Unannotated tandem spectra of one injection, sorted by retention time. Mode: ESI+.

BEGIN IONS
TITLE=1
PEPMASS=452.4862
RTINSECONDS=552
113.0728 35
123.0818 53
177.0930 60
200.1963 74
226.2168 364
227.2200 35
228.2298 77
230.8057 41
244.2312 140
254.2460 39
263.1730 39
273.2595 60
381.2411 73
410.9990 33
433.3002 45
450.4028 45
452.4853 999
END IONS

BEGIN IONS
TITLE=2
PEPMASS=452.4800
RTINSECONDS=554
87.0426 173
113.0554 26
182.0851 162
197.1326 89
200.1981 57
228.2374 122
229.2347 97
241.1848 116
348.2322 100
354.0672 45
354.2551 67
371.1923 22
417.2601 154
452.4751 999
END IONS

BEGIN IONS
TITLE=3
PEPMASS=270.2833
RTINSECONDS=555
158.1492 83
165.1222 83
177.0945 101
207.1773 87
211.1346 82
213.1114 114
229.1946 80
252.1624 90
270.2799 999
END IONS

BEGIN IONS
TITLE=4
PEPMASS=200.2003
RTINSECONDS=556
183.0989 67
200.2022 999
END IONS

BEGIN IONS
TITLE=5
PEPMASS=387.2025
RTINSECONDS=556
109.0982 256
197.1099 123
277.2181 270
283.1552 202
309.2202 188
325.2403 166
339.3472 90
341.1977 390
385.2431 148
387.1986 999
END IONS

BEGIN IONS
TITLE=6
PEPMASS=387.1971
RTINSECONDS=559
99.0466 192
174.9905 128
179.1131 116
221.1172 96
237.1364 130
255.1199 125
342.1767 59
349.1682 155
367.2751 111
385.2538 219
385.2879 125
387.1970 999
END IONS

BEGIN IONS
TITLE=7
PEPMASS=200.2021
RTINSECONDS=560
116.1090 999
141.0501 526
181.0917 376
END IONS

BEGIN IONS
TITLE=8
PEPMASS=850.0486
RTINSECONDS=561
117.0897 46
175.1333 67
233.1767 67
523.9541 33
543.9650 44
563.9703 51
675.9811 97
808.0017 999
809.0034 128
810.0093 42
850.0530 387
END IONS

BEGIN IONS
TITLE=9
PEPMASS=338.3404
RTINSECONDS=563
95.0839 894
125.0891 611
197.0418 670
213.1210 536
226.2112 924
291.2048 581
293.7413 224
319.2260 999
321.3287 209
322.3240 685
END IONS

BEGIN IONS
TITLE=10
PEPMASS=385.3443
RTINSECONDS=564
95.0809 349
97.0661 999
111.0533 196
125.1343 392
163.1529 766
185.1437 172
191.1390 312
193.1227 374
217.1646 343
218.1046 184
229.2013 319
256.2061 202
324.2544 110
338.3423 907
339.3447 263
341.6744 343
341.8778 263
365.3286 141
368.2719 276
368.3099 233
368.3418 67
383.2747 392
END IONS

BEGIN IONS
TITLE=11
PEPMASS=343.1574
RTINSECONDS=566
129.0561 271
163.0779 999
165.1138 313
170.0455 84
209.1197 271
211.0562 168
227.2156 89
228.1763 201
230.1418 247
284.1528 196
325.0316 154
END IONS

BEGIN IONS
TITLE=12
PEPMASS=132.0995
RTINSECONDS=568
86.0934 370
103.9541 275
121.9646 999
132.0982 916
END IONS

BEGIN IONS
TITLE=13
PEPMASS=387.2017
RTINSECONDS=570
77.0785 119
217.0378 95
231.1659 83
239.1206 97
242.1578 111
277.1343 125
283.1571 123
311.1811 81
341.2021 131
353.2489 83
368.3803 75
385.1692 51
385.2556 142
387.2037 999
END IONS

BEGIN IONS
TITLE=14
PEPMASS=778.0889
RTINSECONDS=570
175.1300 48
183.1447 43
226.0642 54
227.2010 42
228.9314 68
255.2410 133
255.9447 46
297.2773 46
297.9350 91
298.9109 48
307.2560 50
309.2848 94
327.9899 57
338.9218 56
357.9487 88
391.9702 72
415.2004 41
421.2950 49
429.9482 133
463.2984 55
497.2206 43
508.3568 52
521.9773 56
539.9800 61
541.9614 56
542.3859 43
561.9628 129
562.9772 41
693.9908 999
694.9940 261
732.2958 58
733.5115 40
736.0455 172
737.0469 40
775.5412 48
778.0847 382
END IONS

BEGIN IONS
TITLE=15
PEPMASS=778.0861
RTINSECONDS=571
99.0809 96
115.1072 64
117.0941 137
164.9581 71
200.1111 69
225.9335 81
235.9703 64
236.9701 106
239.1566 84
241.2166 94
267.2594 74
277.9625 69
281.2519 99
286.2222 70
297.1700 69
297.2851 71
297.9326 75
298.9282 74
325.2603 59
338.9215 69
347.1729 72
347.9792 89
357.9501 92
385.3441 89
429.9517 86
561.9815 87
562.9858 86
581.9944 62
592.0070 62
597.2718 58
642.3694 65
693.9958 999
695.0090 77
736.0463 239
737.0339 64
778.0891 528
END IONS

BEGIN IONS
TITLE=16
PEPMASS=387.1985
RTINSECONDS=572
173.1159 98
217.1214 128
255.1250 116
304.3035 133
309.1300 73
311.2538 118
341.2030 184
367.2522 106
369.2560 121
372.2306 78
385.2392 103
385.2918 393
387.1990 999
END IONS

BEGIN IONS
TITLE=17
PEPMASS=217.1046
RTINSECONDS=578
123.0820 144
217.1024 999
END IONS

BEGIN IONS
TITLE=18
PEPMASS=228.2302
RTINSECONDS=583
82.0740 152
102.0792 220
153.0895 199
169.0445 155
173.1288 134
191.1479 95
209.1513 143
228.2341 999
END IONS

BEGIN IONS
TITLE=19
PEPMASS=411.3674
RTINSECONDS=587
93.0654 786
97.1020 611
123.0772 534
124.0851 553
195.1007 602
205.1852 631
234.0565 175
265.0178 339
335.2515 999
354.3356 204
375.3246 388
409.2790 398
END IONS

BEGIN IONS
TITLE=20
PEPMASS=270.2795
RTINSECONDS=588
99.0486 155
137.0553 142
155.1051 115
163.1088 61
187.0505 108
240.2300 79
268.2638 106
270.2831 999
END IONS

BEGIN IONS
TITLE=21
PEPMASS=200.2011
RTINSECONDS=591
119.0076 63
200.2030 999
END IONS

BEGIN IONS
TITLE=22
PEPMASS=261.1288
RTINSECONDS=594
123.0384 999
200.1976 595
201.4220 155
END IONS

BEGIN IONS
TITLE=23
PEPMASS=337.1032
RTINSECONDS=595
199.0284 55
200.8605 17
209.1095 83
300.8133 48
309.8936 96
319.2755 45
335.2204 30
337.1034 999
END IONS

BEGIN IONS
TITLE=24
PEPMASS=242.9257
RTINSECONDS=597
96.9219 583
180.9701 693
181.0456 999
184.8945 680
214.9248 250
218.1223 832
218.9319 250
END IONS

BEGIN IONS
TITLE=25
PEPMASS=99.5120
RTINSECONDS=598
88.0078 999
88.9989 659
97.0079 613
97.9537 528
END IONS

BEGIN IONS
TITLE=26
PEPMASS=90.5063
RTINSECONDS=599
87.5058 999
88.0083 795
END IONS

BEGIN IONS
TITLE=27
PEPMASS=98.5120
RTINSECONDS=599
77.9983 328
87.0018 999
88.0029 508
90.9504 377
96.0050 279
97.0075 332
END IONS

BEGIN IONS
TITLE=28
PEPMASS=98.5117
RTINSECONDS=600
77.9981 45
86.0074 112
87.0038 999
90.0050 108
90.9499 164
96.0114 223
END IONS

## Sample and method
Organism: Homo sapiens
Mass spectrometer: maXis
Preparation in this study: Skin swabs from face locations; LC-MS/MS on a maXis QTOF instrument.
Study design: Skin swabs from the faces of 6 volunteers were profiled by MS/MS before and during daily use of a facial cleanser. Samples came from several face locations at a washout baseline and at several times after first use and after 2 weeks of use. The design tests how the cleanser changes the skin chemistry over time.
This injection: time: day 14, 24 hours after use; material: facial skin swab; treatment: Colgate facial cleanser
Project: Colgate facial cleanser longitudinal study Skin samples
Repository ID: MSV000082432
